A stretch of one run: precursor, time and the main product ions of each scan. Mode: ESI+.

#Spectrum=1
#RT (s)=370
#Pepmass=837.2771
peak_mz & I \\
649.2983 & 4 \\
659.1880 & 4 \\
717.2010 & 7 \\
745.1924 & 6 \\
759.2426 & 56 \\
760.2467 & 28 \\
761.2490 & 4 \\
777.2183 & 6 \\
787.2399 & 10 \\
795.2195 & 6 \\
819.2642 & 100 \\
820.2697 & 50 \\
821.2698 & 12 \\
837.2755 & 77 \\

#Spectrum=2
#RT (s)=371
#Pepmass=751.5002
peak_mz & I \\
83.0535 & 2 \\
117.0420 & 3 \\
219.1974 & 1 \\
243.0688 & 1 \\
311.2462 & 4 \\
312.2480 & 3 \\
473.3009 & 2 \\
495.2895 & 74 \\
496.2941 & 24 \\
497.3001 & 4 \\
749.3359 & 2 \\
749.4694 & 3 \\
749.5256 & 2 \\
751.4982 & 100 \\

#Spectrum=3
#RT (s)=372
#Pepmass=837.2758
peak_mz & I \\
574.2943 & 6 \\
645.1719 & 5 \\
659.1892 & 6 \\
717.1967 & 9 \\
745.1929 & 4 \\
759.2434 & 49 \\
760.2452 & 25 \\
761.2474 & 7 \\
777.2213 & 8 \\
787.2400 & 12 \\
819.2632 & 100 \\
820.2682 & 43 \\
821.2719 & 13 \\
837.2747 & 71 \\

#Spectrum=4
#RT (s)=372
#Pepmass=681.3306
peak_mz & I \\
465.2260 & 16 \\
480.2475 & 18 \\
503.2401 & 20 \\
563.2990 & 56 \\
564.3008 & 24 \\
565.2421 & 20 \\
589.2813 & 13 \\
607.2905 & 69 \\
608.2939 & 30 \\
622.3173 & 28 \\
623.3141 & 10 \\
649.3016 & 72 \\
650.3064 & 30 \\
681.3309 & 100 \\

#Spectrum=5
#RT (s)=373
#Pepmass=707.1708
peak_mz & I \\
223.0458 & 5 \\
224.0468 & 4 \\
284.9968 & 5 \\
286.9956 & 4 \\
299.0502 & 5 \\
300.0527 & 4 \\
301.0456 & 4 \\
355.0616 & 9 \\
356.0621 & 10 \\
357.0584 & 15 \\
359.0197 & 4 \\
361.0174 & 7 \\
373.0886 & 7 \\
707.1697 & 100 \\

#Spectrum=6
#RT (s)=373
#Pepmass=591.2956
peak_mz & I \\
117.0424 & 5 \\
476.2180 & 11 \\
503.2401 & 100 \\
504.2444 & 44 \\
505.2468 & 6 \\
521.2512 & 42 \\
522.2587 & 20 \\
549.2502 & 42 \\
550.2515 & 18 \\
563.2996 & 94 \\
564.3035 & 37 \\
565.3117 & 7 \\
589.4391 & 5 \\
591.2953 & 42 \\

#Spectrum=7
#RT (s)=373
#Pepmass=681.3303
peak_mz & I \\
465.2227 & 22 \\
480.2494 & 21 \\
503.2419 & 26 \\
563.3010 & 57 \\
564.3026 & 20 \\
565.2430 & 16 \\
589.2805 & 17 \\
607.2902 & 76 \\
608.2936 & 40 \\
621.3055 & 19 \\
622.3140 & 32 \\
649.3027 & 97 \\
650.3082 & 46 \\
681.3306 & 100 \\

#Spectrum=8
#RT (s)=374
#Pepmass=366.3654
peak_mz & I \\
83.0538 & 1 \\
88.0443 & 2 \\
102.0628 & 2 \\
165.9561 & 3 \\
166.9636 & 3 \\
199.9468 & 10 \\
284.2824 & 100 \\
285.2864 & 17 \\
286.2902 & 1 \\
366.3643 & 26 \\

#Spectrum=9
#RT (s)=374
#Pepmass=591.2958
peak_mz & I \\
117.0431 & 5 \\
476.2158 & 9 \\
503.2414 & 100 \\
504.2434 & 37 \\
505.2477 & 8 \\
521.2540 & 40 \\
522.2546 & 12 \\
549.2502 & 30 \\
550.2482 & 13 \\
563.3011 & 76 \\
564.3045 & 39 \\
565.3063 & 7 \\
589.4409 & 5 \\
591.2952 & 37 \\

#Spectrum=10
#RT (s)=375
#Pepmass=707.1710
peak_mz & I \\
117.0431 & 4 \\
223.0477 & 11 \\
284.9975 & 5 \\
299.0508 & 6 \\
300.0513 & 4 \\
301.0469 & 5 \\
355.0591 & 13 \\
356.0610 & 13 \\
357.0595 & 17 \\
360.0191 & 5 \\
361.0197 & 8 \\
371.0928 & 4 \\
431.0857 & 4 \\
707.1715 & 100 \\

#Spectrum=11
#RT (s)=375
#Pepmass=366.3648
peak_mz & I \\
88.0449 & 3 \\
102.0626 & 2 \\
116.0797 & 1 \\
199.9468 & 2 \\
284.2823 & 100 \\
285.2858 & 18 \\
286.2896 & 2 \\
366.3647 & 25 \\

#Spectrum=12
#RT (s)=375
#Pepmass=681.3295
peak_mz & I \\
465.2254 & 17 \\
480.2496 & 22 \\
503.2413 & 24 \\
563.2995 & 47 \\
564.3018 & 19 \\
565.2429 & 18 \\
589.2809 & 15 \\
607.2905 & 83 \\
608.2945 & 33 \\
621.3046 & 18 \\
622.3143 & 27 \\
649.3013 & 92 \\
650.3080 & 44 \\
681.3291 & 100 \\

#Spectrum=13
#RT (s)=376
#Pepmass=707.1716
peak_mz & I \\
117.0431 & 7 \\
223.0479 & 10 \\
299.0491 & 6 \\
301.0461 & 6 \\
355.0606 & 11 \\
356.0639 & 10 \\
357.0604 & 18 \\
358.0621 & 6 \\
359.0213 & 5 \\
361.0159 & 6 \\
366.3652 & 6 \\
372.0937 & 5 \\
431.0829 & 8 \\
707.1716 & 100 \\

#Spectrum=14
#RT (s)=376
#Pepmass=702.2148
peak_mz & I \\
223.0463 & 48 \\
225.0277 & 23 \\
284.9958 & 34 \\
299.0498 & 55 \\
300.0519 & 14 \\
355.0618 & 100 \\
356.0598 & 30 \\
357.0593 & 17 \\
359.0197 & 49 \\
360.0211 & 17 \\
366.3644 & 19 \\
371.0937 & 22 \\
372.0943 & 15 \\
429.0803 & 15 \\

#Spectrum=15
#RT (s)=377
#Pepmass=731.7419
peak_mz & I \\
284.2824 & 11 \\
285.2858 & 2 \\
366.3646 & 100 \\
367.3681 & 26 \\
368.3704 & 3 \\

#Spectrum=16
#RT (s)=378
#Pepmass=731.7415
peak_mz & I \\
284.2823 & 12 \\
285.2856 & 2 \\
366.3648 & 100 \\
367.3680 & 28 \\
368.3711 & 3 \\

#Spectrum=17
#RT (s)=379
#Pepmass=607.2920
peak_mz & I \\
492.2121 & 3 \\
503.2409 & 100 \\
504.2423 & 37 \\
505.2468 & 6 \\
521.2516 & 15 \\
522.2562 & 6 \\
537.2455 & 4 \\
563.3010 & 9 \\
564.3063 & 5 \\
565.2417 & 36 \\
566.2474 & 12 \\
567.2498 & 3 \\
605.4518 & 4 \\
607.2892 & 49 \\

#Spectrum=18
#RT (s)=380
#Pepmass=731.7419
peak_mz & I \\
284.2824 & 12 \\
285.2863 & 2 \\
366.3648 & 100 \\
367.3683 & 28 \\
368.3713 & 3 \\

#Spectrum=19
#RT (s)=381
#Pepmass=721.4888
peak_mz & I \\
117.0429 & 3 \\
119.0586 & 1 \\
135.0905 & 1 \\
237.2055 & 1 \\
311.2460 & 2 \\
366.3623 & 2 \\
467.2579 & 9 \\
468.2599 & 2 \\
473.3085 & 1 \\
495.2894 & 15 \\
496.2936 & 4 \\
718.5604 & 1 \\
719.4963 & 1 \\
721.4888 & 100 \\

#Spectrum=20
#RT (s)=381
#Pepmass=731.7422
peak_mz & I \\
284.2821 & 14 \\
285.2862 & 2 \\
366.3647 & 100 \\
367.3683 & 27 \\
368.3721 & 3 \\

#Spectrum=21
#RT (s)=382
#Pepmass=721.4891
peak_mz & I \\
117.0429 & 3 \\
143.0591 & 2 \\
283.2150 & 2 \\
311.2471 & 2 \\
441.1216 & 2 \\
467.2589 & 8 \\
468.2644 & 3 \\
473.3070 & 1 \\
495.2903 & 15 \\
496.2932 & 5 \\
718.4790 & 1 \\
718.5663 & 2 \\
719.4973 & 2 \\
721.4879 & 100 \\

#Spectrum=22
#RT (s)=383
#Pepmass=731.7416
peak_mz & I \\
284.2824 & 13 \\
285.2857 & 3 \\
366.3647 & 100 \\
367.3680 & 28 \\
368.3715 & 3 \\

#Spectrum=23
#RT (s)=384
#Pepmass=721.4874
peak_mz & I \\
117.0419 & 3 \\
127.0131 & 1 \\
245.0791 & 1 \\
283.2107 & 1 \\
311.2473 & 3 \\
353.3503 & 1 \\
366.3680 & 2 \\
441.1200 & 2 \\
467.2586 & 9 \\
468.2597 & 2 \\
495.2885 & 15 \\
496.2934 & 4 \\
719.5164 & 2 \\
721.4891 & 100 \\

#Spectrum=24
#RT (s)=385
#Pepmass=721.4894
peak_mz & I \\
105.0417 & 3 \\
117.0418 & 5 \\
231.0990 & 2 \\
311.2477 & 2 \\
352.3472 & 2 \\
441.1259 & 2 \\
467.2591 & 11 \\
468.2572 & 2 \\
473.3040 & 2 \\
495.2892 & 16 \\
496.2942 & 5 \\
718.4982 & 2 \\
719.4940 & 4 \\
721.4892 & 100 \\

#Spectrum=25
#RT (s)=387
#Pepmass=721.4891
peak_mz & I \\
91.0234 & 8 \\
105.0406 & 7 \\
109.0723 & 6 \\
117.0426 & 35 \\
159.0931 & 6 \\
187.1286 & 9 \\
231.1035 & 7 \\
467.2608 & 9 \\
469.2592 & 6 \\
495.2944 & 13 \\
718.4586 & 13 \\
718.5675 & 10 \\
719.4941 & 23 \\
721.4892 & 100 \\

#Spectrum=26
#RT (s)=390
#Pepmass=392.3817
peak_mz & I \\
83.0527 & 11 \\
97.0717 & 7 \\
111.0895 & 6 \\
114.0630 & 7 \\
121.0752 & 5 \\
135.0931 & 9 \\
142.0981 & 6 \\
149.0004 & 9 \\
149.1094 & 9 \\
163.1254 & 5 \\
310.2999 & 16 \\
312.3168 & 40 \\
313.3148 & 10 \\
392.3806 & 100 \\

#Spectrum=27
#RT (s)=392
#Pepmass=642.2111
peak_mz & I \\
223.0465 & 23 \\
225.0265 & 17 \\
237.0635 & 85 \\
238.0638 & 21 \\
281.0388 & 15 \\
284.9984 & 34 \\
299.0503 & 43 \\
300.0503 & 15 \\
355.0602 & 100 \\
356.0607 & 38 \\
357.0585 & 22 \\
359.0190 & 25 \\
371.0916 & 20 \\
429.0838 & 14 \\

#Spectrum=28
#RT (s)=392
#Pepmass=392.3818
peak_mz & I \\
83.0538 & 6 \\
97.0709 & 6 \\
100.0457 & 5 \\
111.0883 & 5 \\
114.0644 & 7 \\
121.0747 & 9 \\
134.0714 & 6 \\
148.9998 & 10 \\
149.1092 & 6 \\
275.2583 & 6 \\
310.2986 & 11 \\
312.3160 & 100 \\
313.3187 & 10 \\
392.3806 & 72 \\

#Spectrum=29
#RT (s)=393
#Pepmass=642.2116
peak_mz & I \\
223.0462 & 28 \\
237.0635 & 76 \\
238.0645 & 21 \\
266.9860 & 13 \\
281.0370 & 20 \\
284.9968 & 27 \\
299.0496 & 47 \\
355.0613 & 100 \\
356.0618 & 32 \\
357.0598 & 17 \\
359.0213 & 24 \\
371.0937 & 15 \\
639.4421 & 12 \\
640.4403 & 12 \\

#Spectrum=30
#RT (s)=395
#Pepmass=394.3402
peak_mz & I \\
134.0714 & 10 \\
135.0742 & 2 \\
312.3146 & 3 \\
313.3211 & 1 \\
322.2427 & 3 \\
323.2500 & 3 \\
324.2567 & 1 \\
392.3823 & 1 \\
394.3398 & 100 \\

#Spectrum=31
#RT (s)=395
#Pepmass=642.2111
peak_mz & I \\
223.0470 & 24 \\
237.0628 & 70 \\
238.0642 & 16 \\
239.0706 & 14 \\
283.2493 & 16 \\
284.9992 & 51 \\
299.0497 & 43 \\
300.0528 & 15 \\
355.0616 & 100 \\
356.0625 & 34 \\
357.0619 & 14 \\
371.0945 & 15 \\
639.4411 & 58 \\
640.4440 & 42 \\

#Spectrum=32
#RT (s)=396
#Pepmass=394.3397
peak_mz & I \\
134.0715 & 14 \\
135.0744 & 1 \\
312.3155 & 2 \\
322.2426 & 3 \\
323.2492 & 4 \\
324.2549 & 1 \\
394.3398 & 100 \\

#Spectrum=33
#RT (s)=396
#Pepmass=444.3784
peak_mz & I \\
83.0535 & 3 \\
107.0209 & 16 \\
108.0249 & 3 \\
112.0836 & 7 \\
149.0011 & 3 \\
167.9735 & 2 \\
206.1350 & 2 \\
238.2366 & 3 \\
256.2493 & 100 \\
257.2522 & 21 \\
338.3329 & 72 \\
339.3347 & 23 \\
340.3384 & 3 \\
444.3794 & 7 \\

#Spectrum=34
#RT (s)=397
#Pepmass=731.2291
peak_mz & I \\
117.0430 & 17 \\
311.2471 & 20 \\
650.3105 & 15 \\
651.1988 & 38 \\
652.1975 & 14 \\
653.1973 & 34 \\
679.1940 & 18 \\
681.1926 & 20 \\
711.2186 & 96 \\
712.2236 & 43 \\
713.2191 & 100 \\
714.2205 & 42 \\
729.2307 & 19 \\
731.2292 & 21 \\

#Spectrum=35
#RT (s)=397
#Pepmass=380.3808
peak_mz & I \\
83.0534 & 2 \\
88.0436 & 2 \\
109.0367 & 2 \\
109.0743 & 1 \\
111.0892 & 2 \\
116.0812 & 1 \\
144.1173 & 1 \\
166.0985 & 2 \\
184.1128 & 1 \\
284.2786 & 1 \\
298.2989 & 100 \\
299.3006 & 16 \\
300.3044 & 2 \\
380.3799 & 33 \\

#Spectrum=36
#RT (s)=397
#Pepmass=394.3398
peak_mz & I \\
134.0713 & 15 \\
135.0747 & 2 \\
322.2423 & 4 \\
323.2492 & 4 \\
324.2534 & 1 \\
355.2410 & 1 \\
394.3397 & 100 \\

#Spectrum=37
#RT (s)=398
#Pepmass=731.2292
peak_mz & I \\
117.0429 & 13 \\
651.1978 & 36 \\
652.2010 & 20 \\
653.1956 & 37 \\
654.2000 & 15 \\
671.1693 & 15 \\
679.1943 & 21 \\
681.1896 & 19 \\
711.2173 & 100 \\
712.2188 & 46 \\
713.2173 & 98 \\
714.2228 & 40 \\
729.2282 & 14 \\
731.2269 & 16 \\

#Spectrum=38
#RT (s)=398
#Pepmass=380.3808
peak_mz & I \\
83.0559 & 1 \\
88.0442 & 1 \\
97.0348 & 3 \\
102.0626 & 2 \\
109.0369 & 2 \\
116.0782 & 1 \\
166.1008 & 1 \\
184.1138 & 2 \\
213.9664 & 1 \\
284.2812 & 1 \\
298.2986 & 100 \\
299.3013 & 19 \\
300.3078 & 3 \\
380.3811 & 25 \\

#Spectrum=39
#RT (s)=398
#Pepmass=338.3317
peak_mz & I \\
88.0439 & 8 \\
95.0546 & 8 \\
100.0465 & 9 \\
107.0568 & 8 \\
109.0723 & 10 \\
111.0523 & 7 \\
117.0447 & 7 \\
125.0698 & 8 \\
167.9726 & 100 \\
168.9783 & 16 \\
169.9700 & 8 \\
256.2485 & 64 \\
257.2521 & 13 \\
338.3307 & 20 \\

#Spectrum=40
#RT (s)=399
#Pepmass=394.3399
peak_mz & I \\
134.0714 & 15 \\
135.0743 & 2 \\
322.2427 & 4 \\
323.2501 & 4 \\
324.2529 & 1 \\
394.3398 & 100 \\

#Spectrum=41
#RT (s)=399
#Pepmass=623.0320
peak_mz & I \\
289.9301 & 4 \\
331.9440 & 10 \\
351.9516 & 7 \\
393.9634 & 17 \\
413.9695 & 13 \\
415.9662 & 12 \\
455.9822 & 19 \\
457.9789 & 5 \\
475.9898 & 18 \\
477.9848 & 34 \\
540.0037 & 89 \\
541.0066 & 9 \\
558.0145 & 27 \\
623.0312 & 100 \\

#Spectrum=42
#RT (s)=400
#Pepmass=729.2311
peak_mz & I \\
117.0420 & 16 \\
311.2464 & 11 \\
650.3121 & 14 \\
651.1963 & 37 \\
652.1964 & 14 \\
653.1965 & 41 \\
654.1982 & 11 \\
679.1934 & 19 \\
681.1889 & 16 \\
711.2188 & 91 \\
712.2220 & 43 \\
713.2184 & 100 \\
714.2215 & 25 \\
729.2289 & 15 \\

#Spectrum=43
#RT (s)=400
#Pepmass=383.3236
peak_mz & I \\
69.0361 & 8 \\
81.0387 & 8 \\
97.0341 & 34 \\
109.0361 & 36 \\
111.0909 & 12 \\
133.0773 & 7 \\
159.0931 & 6 \\
271.1939 & 8 \\
298.2982 & 100 \\
299.3022 & 38 \\
300.3022 & 10 \\
381.3073 & 13 \\
381.3816 & 21 \\
383.3236 & 25 \\

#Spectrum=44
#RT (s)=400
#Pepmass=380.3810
peak_mz & I \\
69.0362 & 2 \\
97.0358 & 6 \\
102.0624 & 2 \\
109.0371 & 8 \\
111.0881 & 2 \\
166.1002 & 5 \\
171.0957 & 2 \\
175.1299 & 2 \\
184.1143 & 2 \\
298.2985 & 100 \\
299.3020 & 20 \\
300.3039 & 2 \\
378.3632 & 3 \\
380.3806 & 25 \\

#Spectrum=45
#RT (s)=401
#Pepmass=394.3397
peak_mz & I \\
134.0714 & 16 \\
135.0747 & 1 \\
322.2425 & 4 \\
323.2494 & 3 \\
324.2537 & 1 \\
394.3397 & 100 \\

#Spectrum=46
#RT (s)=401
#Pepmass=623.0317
peak_mz & I \\
289.9310 & 6 \\
331.9443 & 11 \\
351.9505 & 6 \\
393.9631 & 20 \\
413.9705 & 13 \\
415.9650 & 13 \\
455.9818 & 15 \\
457.9771 & 5 \\
475.9883 & 19 \\
477.9848 & 34 \\
540.0034 & 87 \\
541.0082 & 10 \\
558.0149 & 29 \\
623.0310 & 100 \\

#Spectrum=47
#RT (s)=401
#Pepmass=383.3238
peak_mz & I \\
69.0355 & 10 \\
97.0347 & 24 \\
109.0373 & 39 \\
111.0884 & 9 \\
173.1118 & 5 \\
213.1421 & 5 \\
213.9621 & 7 \\
298.2985 & 100 \\
299.3017 & 59 \\
300.3030 & 7 \\
380.3817 & 11 \\
381.3080 & 8 \\
381.3826 & 29 \\
383.3214 & 17 \\

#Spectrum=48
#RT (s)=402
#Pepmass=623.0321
peak_mz & I \\
289.9308 & 6 \\
331.9435 & 11 \\
351.9509 & 9 \\
393.9633 & 20 \\
413.9709 & 13 \\
415.9660 & 13 \\
455.9826 & 20 \\
457.9798 & 6 \\
475.9896 & 22 \\
477.9855 & 35 \\
540.0039 & 93 \\
541.0076 & 10 \\
558.0154 & 32 \\
623.0320 & 100 \\

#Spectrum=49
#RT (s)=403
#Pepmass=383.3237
peak_mz & I \\
81.0391 & 5 \\
97.0352 & 32 \\
102.0625 & 7 \\
109.0361 & 28 \\
111.0886 & 11 \\
133.0766 & 6 \\
298.2989 & 100 \\
299.3038 & 56 \\
300.3057 & 8 \\
325.2749 & 7 \\
380.3794 & 16 \\
381.3062 & 5 \\
381.3860 & 12 \\
383.3207 & 19 \\

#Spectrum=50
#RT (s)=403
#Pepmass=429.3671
peak_mz & I \\
149.0720 & 16 \\
163.0894 & 14 \\
165.0690 & 100 \\
166.0723 & 8 \\
173.0737 & 4 \\
175.0929 & 7 \\
177.0706 & 19 \\
191.0870 & 14 \\
203.0890 & 5 \\
205.1032 & 14 \\
219.1202 & 15 \\
233.1365 & 7 \\
275.1883 & 6 \\
429.3618 & 13 \\

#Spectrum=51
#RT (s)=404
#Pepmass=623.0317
peak_mz & I \\
289.9308 & 7 \\
331.9436 & 12 \\
351.9510 & 9 \\
393.9637 & 23 \\
413.9703 & 15 \\
415.9659 & 14 \\
455.9824 & 19 \\
457.9788 & 6 \\
475.9893 & 21 \\
477.9853 & 37 \\
540.0037 & 95 \\
541.0063 & 11 \\
558.0150 & 31 \\
623.0316 & 100 \\

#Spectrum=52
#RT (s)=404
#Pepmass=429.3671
peak_mz & I \\
137.0723 & 10 \\
149.0707 & 11 \\
159.0935 & 7 \\
163.0901 & 17 \\
165.0688 & 100 \\
166.0731 & 9 \\
175.0935 & 4 \\
177.0712 & 15 \\
191.0878 & 17 \\
201.1111 & 7 \\
205.1038 & 16 \\
219.1211 & 10 \\
275.1855 & 5 \\
429.3639 & 13 \\

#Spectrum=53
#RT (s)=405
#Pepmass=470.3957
peak_mz & I \\
83.0550 & 4 \\
97.0717 & 9 \\
107.0213 & 31 \\
107.0575 & 5 \\
112.0851 & 20 \\
139.0851 & 4 \\
142.0997 & 6 \\
247.2269 & 8 \\
265.2413 & 8 \\
282.2671 & 12 \\
364.3493 & 100 \\
365.3534 & 36 \\
366.3595 & 10 \\
470.3927 & 28 \\

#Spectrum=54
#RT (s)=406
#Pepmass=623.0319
peak_mz & I \\
289.9308 & 7 \\
331.9443 & 11 \\
351.9510 & 8 \\
393.9635 & 21 \\
413.9699 & 13 \\
415.9664 & 13 \\
455.9826 & 19 \\
457.9799 & 5 \\
475.9899 & 19 \\
477.9858 & 34 \\
540.0040 & 89 \\
541.0071 & 9 \\
558.0151 & 31 \\
623.0316 & 100 \\

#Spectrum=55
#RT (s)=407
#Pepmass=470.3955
peak_mz & I \\
97.0713 & 5 \\
100.0824 & 5 \\
107.0200 & 9 \\
111.0893 & 5 \\
112.0831 & 10 \\
117.0437 & 6 \\
125.0722 & 7 \\
128.0815 & 5 \\
226.1976 & 5 \\
265.2313 & 4 \\
282.2648 & 6 \\
364.3493 & 100 \\
365.3523 & 36 \\
366.3593 & 5 \\

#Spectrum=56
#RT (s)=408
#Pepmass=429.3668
peak_mz & I \\
135.0557 & 7 \\
137.0724 & 6 \\
149.0732 & 14 \\
159.0941 & 6 \\
163.0902 & 20 \\
165.0690 & 100 \\
166.0739 & 7 \\
177.0696 & 15 \\
191.0891 & 10 \\
205.1035 & 10 \\
219.1187 & 8 \\
233.1399 & 5 \\
261.1735 & 5 \\
429.3633 & 15 \\

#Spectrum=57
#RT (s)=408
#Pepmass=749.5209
peak_mz & I \\
117.0441 & 1 \\
121.0738 & 1 \\
133.0773 & 1 \\
237.2083 & 1 \\
311.2464 & 4 \\
473.3072 & 2 \\
493.2720 & 2 \\
495.2425 & 1 \\
495.2914 & 25 \\
496.2940 & 7 \\
497.2857 & 1 \\
747.4094 & 1 \\
747.5043 & 18 \\
749.5200 & 100 \\

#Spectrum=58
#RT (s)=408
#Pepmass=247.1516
peak_mz & I \\
83.0290 & 5 \\
107.0317 & 9 \\
124.0607 & 100 \\
125.0628 & 10 \\
148.0640 & 32 \\
165.0918 & 11 \\
189.0935 & 4 \\

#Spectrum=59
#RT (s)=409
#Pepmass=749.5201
peak_mz & I \\
117.0420 & 2 \\
119.0577 & 1 \\
203.0355 & 1 \\
237.2075 & 1 \\
311.2452 & 4 \\
312.2504 & 1 \\
313.2574 & 1 \\
473.3088 & 1 \\
495.2888 & 23 \\
496.2940 & 6 \\
497.3019 & 1 \\
746.5132 & 1 \\
747.5066 & 5 \\
749.5204 & 100 \\

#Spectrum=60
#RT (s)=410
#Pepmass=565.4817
peak_mz & I \\
81.0377 & 5 \\
83.0539 & 6 \\
95.0562 & 4 \\
109.0736 & 6 \\
121.0747 & 8 \\
135.0923 & 14 \\
149.1083 & 7 \\
219.1944 & 8 \\
237.2067 & 13 \\
311.2469 & 100 \\
312.2491 & 23 \\
547.4709 & 23 \\
548.4726 & 8 \\
565.4770 & 7 \\

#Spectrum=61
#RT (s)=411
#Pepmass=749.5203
peak_mz & I \\
135.0923 & 1 \\
237.2061 & 1 \\
311.2470 & 3 \\
312.2514 & 1 \\
473.3073 & 2 \\
474.3080 & 1 \\
495.2893 & 23 \\
496.2933 & 7 \\
497.2941 & 1 \\
747.5087 & 1 \\
749.5204 & 100 \\

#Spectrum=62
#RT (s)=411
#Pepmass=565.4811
peak_mz & I \\
81.0385 & 4 \\
83.0551 & 6 \\
95.0546 & 4 \\
109.0730 & 5 \\
121.0728 & 10 \\
135.0922 & 10 \\
149.1087 & 5 \\
219.1931 & 6 \\
237.2055 & 9 \\
311.2469 & 100 \\
312.2498 & 19 \\
547.4725 & 22 \\
548.4733 & 9 \\
565.4787 & 5 \\

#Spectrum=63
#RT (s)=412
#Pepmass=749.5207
peak_mz & I \\
145.0270 & 1 \\
185.0205 & 1 \\
203.0350 & 1 \\
237.2068 & 1 \\
243.0664 & 1 \\
311.2476 & 4 \\
312.2521 & 1 \\
473.3063 & 2 \\
495.2903 & 26 \\
496.2942 & 7 \\
497.2914 & 1 \\
747.1960 & 1 \\
747.5259 & 1 \\
749.5202 & 100 \\

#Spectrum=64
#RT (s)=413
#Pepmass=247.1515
peak_mz & I \\
66.0000 & 3 \\
83.0273 & 3 \\
91.0240 & 3 \\
107.0323 & 13 \\
124.0604 & 100 \\
125.0636 & 7 \\
148.0638 & 17 \\
165.0938 & 7 \\
189.0957 & 4 \\

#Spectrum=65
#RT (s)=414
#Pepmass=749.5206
peak_mz & I \\
117.0433 & 1 \\
137.1114 & 1 \\
237.2050 & 1 \\
311.2483 & 4 \\
312.2498 & 2 \\
473.2997 & 1 \\
495.2896 & 25 \\
496.2922 & 8 \\
497.2959 & 1 \\
687.1759 & 1 \\
707.1535 & 1 \\
747.1954 & 1 \\
747.5182 & 1 \\
749.5204 & 100 \\

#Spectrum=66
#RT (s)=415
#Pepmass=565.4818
peak_mz & I \\
83.0531 & 8 \\
109.0721 & 10 \\
121.0737 & 7 \\
135.0926 & 11 \\
137.1068 & 8 \\
149.1099 & 6 \\
219.1930 & 7 \\
237.0634 & 6 \\
237.2037 & 13 \\
311.2470 & 100 \\
312.2521 & 22 \\
547.4681 & 20 \\
548.4739 & 10 \\
565.4751 & 7 \\

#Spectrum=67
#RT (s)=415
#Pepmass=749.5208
peak_mz & I \\
127.0129 & 1 \\
185.0213 & 1 \\
203.0333 & 1 \\
237.2039 & 2 \\
311.2478 & 4 \\
312.2538 & 1 \\
473.3060 & 2 \\
495.2899 & 29 \\
496.2935 & 7 \\
497.2965 & 2 \\
746.7522 & 1 \\
747.1895 & 1 \\
747.5382 & 1 \\
749.5204 & 100 \\

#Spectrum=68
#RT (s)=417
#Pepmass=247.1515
peak_mz & I \\
83.0301 & 5 \\
107.0312 & 10 \\
124.0611 & 100 \\
148.0645 & 22 \\
165.0934 & 7 \\
189.0925 & 5 \\

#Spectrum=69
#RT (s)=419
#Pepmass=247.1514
peak_mz & I \\
107.0322 & 14 \\
109.0388 & 4 \\
124.0610 & 100 \\
125.0638 & 8 \\
148.0641 & 38 \\
165.0935 & 12 \\
189.0928 & 4 \\

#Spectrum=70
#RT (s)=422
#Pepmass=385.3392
peak_mz & I \\
81.0377 & 7 \\
95.0559 & 8 \\
97.0351 & 54 \\
109.0365 & 100 \\
109.0725 & 8 \\
110.0398 & 7 \\
123.0537 & 20 \\
135.0910 & 6 \\
149.1086 & 6 \\
159.0946 & 9 \\
163.0901 & 7 \\
173.1114 & 6 \\
367.3270 & 11 \\
385.3389 & 39 \\

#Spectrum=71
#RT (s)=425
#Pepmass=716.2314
peak_mz & I \\
223.0464 & 24 \\
237.0633 & 68 \\
238.0661 & 14 \\
281.0403 & 15 \\
284.9953 & 28 \\
299.0501 & 42 \\
341.0066 & 16 \\
355.0606 & 100 \\
356.0618 & 33 \\
357.0598 & 22 \\
359.0200 & 55 \\
360.0218 & 24 \\
371.0947 & 14 \\
429.0811 & 20 \\

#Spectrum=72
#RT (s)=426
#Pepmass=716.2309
peak_mz & I \\
223.0466 & 22 \\
237.0633 & 95 \\
238.0649 & 28 \\
284.9989 & 27 \\
299.0492 & 45 \\
341.0090 & 24 \\
355.0614 & 100 \\
356.0608 & 32 \\
357.0609 & 18 \\
359.0211 & 54 \\
361.0159 & 15 \\
371.0936 & 25 \\
429.0826 & 28 \\
430.0858 & 19 \\

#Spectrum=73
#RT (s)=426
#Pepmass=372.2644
peak_mz & I \\
121.0771 & 3 \\
147.9972 & 4 \\
149.0061 & 6 \\
150.0125 & 6 \\
162.0149 & 18 \\
163.0171 & 3 \\
176.0288 & 3 \\
190.0494 & 3 \\
218.0872 & 3 \\
232.1024 & 3 \\
284.9985 & 2 \\
316.1977 & 2 \\
370.2513 & 3 \\
372.2632 & 100 \\

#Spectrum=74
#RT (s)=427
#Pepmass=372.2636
peak_mz & I \\
149.0074 & 11 \\
150.0114 & 4 \\
162.0148 & 21 \\
204.0671 & 3 \\
218.0831 & 4 \\
285.0030 & 4 \\
369.4197 & 6 \\
372.2647 & 100 \\

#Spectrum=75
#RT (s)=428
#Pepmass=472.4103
peak_mz & I \\
107.0213 & 23 \\
112.0858 & 10 \\
284.2822 & 91 \\
285.2853 & 32 \\
366.3647 & 100 \\
367.3679 & 29 \\
368.3739 & 4 \\
400.1538 & 3 \\
402.1507 & 3 \\
469.3103 & 8 \\
470.3103 & 4 \\
470.3991 & 3 \\
472.4126 & 10 \\

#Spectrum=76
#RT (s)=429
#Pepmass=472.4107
peak_mz & I \\
107.0209 & 16 \\
112.0837 & 10 \\
206.1420 & 3 \\
284.2827 & 100 \\
285.2855 & 25 \\
286.2928 & 4 \\
366.3650 & 93 \\
367.3699 & 25 \\
368.3689 & 4 \\
400.1548 & 7 \\
402.1636 & 3 \\
469.3095 & 3 \\
470.3152 & 4 \\
472.4104 & 8 \\

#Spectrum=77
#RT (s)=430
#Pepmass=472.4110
peak_mz & I \\
83.0539 & 3 \\
107.0200 & 13 \\
112.0848 & 5 \\
113.0910 & 3 \\
211.9862 & 5 \\
284.2821 & 100 \\
285.2866 & 14 \\
366.3640 & 85 \\
367.3701 & 28 \\
368.3734 & 3 \\
400.1548 & 4 \\
402.1470 & 3 \\
469.3081 & 5 \\
472.4088 & 12 \\

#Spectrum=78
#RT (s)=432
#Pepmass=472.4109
peak_mz & I \\
107.0212 & 14 \\
109.0717 & 4 \\
112.0833 & 10 \\
284.2819 & 88 \\
285.2852 & 26 \\
366.3652 & 100 \\
367.3705 & 40 \\
368.3742 & 4 \\
400.1590 & 6 \\
401.1594 & 4 \\
402.1523 & 7 \\
469.3038 & 7 \\
470.3097 & 7 \\
472.4085 & 5 \\

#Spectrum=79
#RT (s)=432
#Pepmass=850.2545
peak_mz & I \\
223.0460 & 18 \\
284.9971 & 17 \\
297.0702 & 10 \\
299.0503 & 39 \\
355.0608 & 100 \\
356.0621 & 33 \\
357.0588 & 20 \\
359.0191 & 32 \\
360.0204 & 14 \\
371.0921 & 38 \\
372.0935 & 14 \\
429.0828 & 25 \\
430.0817 & 10 \\
445.1122 & 12 \\

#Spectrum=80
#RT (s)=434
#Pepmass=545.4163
peak_mz & I \\
191.0850 & 100 \\
192.0878 & 11 \\
209.0942 & 4 \\
223.1087 & 2 \\
341.1964 & 3 \\
342.2075 & 1 \\
494.0045 & 2 \\
543.3760 & 2 \\
543.4620 & 1 \\
545.4106 & 15 \\

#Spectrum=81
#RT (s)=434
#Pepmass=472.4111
peak_mz & I \\
80.9191 & 3 \\
83.0555 & 3 \\
107.0208 & 28 \\
112.0832 & 12 \\
149.1077 & 3 \\
284.2827 & 94 \\
285.2855 & 18 \\
366.3649 & 100 \\
367.3679 & 25 \\
368.3698 & 4 \\
400.1623 & 4 \\
402.1624 & 4 \\
470.3126 & 6 \\
472.4098 & 7 \\

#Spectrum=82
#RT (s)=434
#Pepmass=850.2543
peak_mz & I \\
223.0462 & 22 \\
225.0296 & 11 \\
284.9970 & 22 \\
299.0506 & 33 \\
300.0487 & 11 \\
355.0616 & 100 \\
356.0615 & 36 \\
357.0590 & 19 \\
359.0188 & 29 \\
360.0225 & 11 \\
371.0917 & 28 \\
372.0919 & 13 \\
429.0826 & 19 \\
445.1155 & 14 \\

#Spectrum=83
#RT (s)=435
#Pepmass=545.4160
peak_mz & I \\
191.0844 & 100 \\
192.0878 & 10 \\
223.1174 & 2 \\
267.1041 & 3 \\
341.1975 & 4 \\
494.0017 & 2 \\
543.4625 & 2 \\
545.4133 & 13 \\

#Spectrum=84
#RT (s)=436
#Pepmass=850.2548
peak_mz & I \\
223.0478 & 31 \\
281.0397 & 10 \\
284.9962 & 14 \\
297.0690 & 10 \\
299.0489 & 37 \\
355.0610 & 100 \\
356.0610 & 37 \\
357.0587 & 19 \\
359.0193 & 24 \\
361.0164 & 10 \\
371.0905 & 22 \\
373.0829 & 13 \\
429.0852 & 23 \\
445.1156 & 12 \\

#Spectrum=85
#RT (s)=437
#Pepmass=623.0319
peak_mz & I \\
289.9324 & 6 \\
331.9442 & 11 \\
351.9512 & 8 \\
393.9642 & 20 \\
413.9703 & 13 \\
415.9667 & 13 \\
455.9830 & 19 \\
457.9789 & 6 \\
475.9902 & 19 \\
477.9857 & 34 \\
540.0040 & 91 \\
541.0067 & 9 \\
558.0153 & 30 \\
623.0320 & 100 \\

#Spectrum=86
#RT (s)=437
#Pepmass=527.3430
peak_mz & I \\
190.8830 & 2 \\
197.0628 & 1 \\
237.0959 & 1 \\
267.0801 & 2 \\
270.2307 & 1 \\
283.2507 & 2 \\
415.2134 & 5 \\
456.2559 & 2 \\
457.2638 & 2 \\
488.2479 & 1 \\
525.2523 & 1 \\
525.4116 & 1 \\
525.4458 & 1 \\
527.3428 & 100 \\

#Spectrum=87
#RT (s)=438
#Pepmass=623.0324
peak_mz & I \\
289.9311 & 6 \\
331.9445 & 12 \\
351.9512 & 8 \\
393.9632 & 21 \\
413.9700 & 13 \\
415.9668 & 13 \\
455.9831 & 17 \\
457.9802 & 6 \\
475.9890 & 21 \\
477.9847 & 35 \\
540.0037 & 89 \\
541.0073 & 10 \\
558.0154 & 31 \\
623.0314 & 100 \\

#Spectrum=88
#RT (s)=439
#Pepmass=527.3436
peak_mz & I \\
190.8832 & 1 \\
208.8955 & 1 \\
263.2199 & 1 \\
267.0796 & 2 \\
270.2290 & 3 \\
415.2182 & 4 \\
455.2447 & 2 \\
456.2577 & 4 \\
457.2583 & 1 \\
488.2486 & 3 \\
489.2542 & 1 \\
525.2565 & 1 \\
525.4473 & 3 \\
527.3432 & 100 \\

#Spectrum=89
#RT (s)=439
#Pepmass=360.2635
peak_mz & I \\
105.0402 & 3 \\
149.0091 & 4 \\
162.0155 & 5 \\
360.2637 & 100 \\

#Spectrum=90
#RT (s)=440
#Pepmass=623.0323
peak_mz & I \\
289.9302 & 6 \\
331.9441 & 11 \\
351.9512 & 9 \\
393.9637 & 23 \\
413.9708 & 14 \\
415.9666 & 15 \\
455.9825 & 19 \\
457.9782 & 7 \\
475.9899 & 24 \\
477.9846 & 36 \\
540.0038 & 97 \\
541.0077 & 10 \\
558.0146 & 31 \\
623.0322 & 100 \\

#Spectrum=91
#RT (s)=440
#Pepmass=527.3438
peak_mz & I \\
137.0335 & 2 \\
233.0978 & 1 \\
267.0820 & 2 \\
270.2281 & 1 \\
283.2515 & 3 \\
357.1432 & 2 \\
415.2153 & 3 \\
455.2487 & 2 \\
456.2509 & 4 \\
488.2409 & 2 \\
490.2490 & 1 \\
524.3830 & 2 \\
525.2852 & 2 \\
527.3441 & 100 \\

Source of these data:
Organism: Moorena bouillonii
Instrument: impact HD
Study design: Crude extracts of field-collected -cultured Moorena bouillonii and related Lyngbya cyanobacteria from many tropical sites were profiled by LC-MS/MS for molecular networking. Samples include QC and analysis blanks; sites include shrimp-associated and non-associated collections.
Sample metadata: extract: dichloromethane-methanol (2:1); latitude and longitude as deposited: 13.60 N, 144.84 E; shrimp association: shrimp; material: cyanobacterial biomass; setting: Guam
Data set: Moorena bouillonii extracts
MassIVE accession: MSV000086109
